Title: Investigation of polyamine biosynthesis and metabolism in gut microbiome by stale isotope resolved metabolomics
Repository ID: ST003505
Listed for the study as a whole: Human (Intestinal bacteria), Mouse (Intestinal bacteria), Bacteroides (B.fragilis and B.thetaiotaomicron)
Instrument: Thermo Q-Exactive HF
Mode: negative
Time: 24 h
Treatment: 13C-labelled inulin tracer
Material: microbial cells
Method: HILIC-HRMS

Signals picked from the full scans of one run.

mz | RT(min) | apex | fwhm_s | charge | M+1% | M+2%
151.024 | 6.29 | 3.3e6 | 6 | - | - | -
297.044 | 6.29 | 2.1e6 | 184 | - | - | -
150.057 | 6.29 | 1.9e6 | 3 | - | - | -
128.033 | 6.29 | 1.9e6 | 2 | - | - | -
148.050 | 6.29 | 1.8e6 | 11 | - | - | -
171.136 | 6.29 | 1.1e6 | 17 | - | - | -
298.043 | 6.29 | 4.5e5 | 79 | - | - | -
91.020 | 6.30 | 2.4e6 | 2 | 1 | 3 | 4
68.994 | 6.30 | 2.0e6 | 3 | - | - | -
121.027 | 6.30 | 8.1e5 | 4 | - | - | -
87.043 | 6.30 | 7.2e5 | 23 | - | - | -
143.105 | 6.30 | 6.8e5 | 31 | - | - | -
65.012 | 6.32 | 2.2e6 | 2 | - | - | -
91.020 | 6.32 | 1.1e6 | 1 | - | - | -
146.043 | 6.35 | 1.8e7 | 15 | 1 | 6 | -
65.012 | 6.35 | 3.2e6 | 1 | - | - | -
91.020 | 6.35 | 2.6e6 | 7 | - | - | -
128.033 | 6.35 | 2.3e6 | 2 | - | - | -
150.057 | 6.35 | 2.2e6 | 6 | 1 | 17 | -
101.058 | 6.35 | 2.1e6 | 3 | 1 | 7 | -
115.074 | 6.35 | 1.9e6 | 7 | 1 | 5 | 66
130.085 | 6.35 | 1.0e6 | 3 | - | - | -
132.028 | 6.35 | 7.2e5 | 17 | 1 | 6 | 10
93.032 | 6.35 | 7.0e5 | 10 | - | - | -
61.986 | 6.35 | 2.6e6 | 9 | 1 | 2 | 1
176.045 | 6.35 | 1.7e6 | 13 | - | - | -
59.012 | 6.35 | 8.6e5 | 12 | - | - | -
144.064 | 6.35 | 6.8e5 | 7 | - | - | -
290.086 | 6.35 | 5.9e5 | 18 | - | - | -
101.058 | 6.37 | 1.6e6 | 2 | - | - | -
128.033 | 6.41 | 1.7e6 | 6 | - | - | -
87.043 | 6.43 | 4.9e5 | 4 | - | - | -
65.012 | 6.45 | 3.1e6 | 6 | - | - | -
101.058 | 6.45 | 1.9e6 | 3 | - | - | -
68.994 | 6.45 | 1.4e6 | 5 | - | - | -
59.012 | 6.45 | 7.2e5 | 2 | - | - | -
150.057 | 6.47 | 1.6e6 | 5 | - | - | -
128.033 | 6.47 | 1.6e6 | 2 | - | - | -
167.994 | 6.47 | 1.5e6 | 1 | - | - | -
165.038 | 6.47 | 1.2e6 | 10 | - | - | -
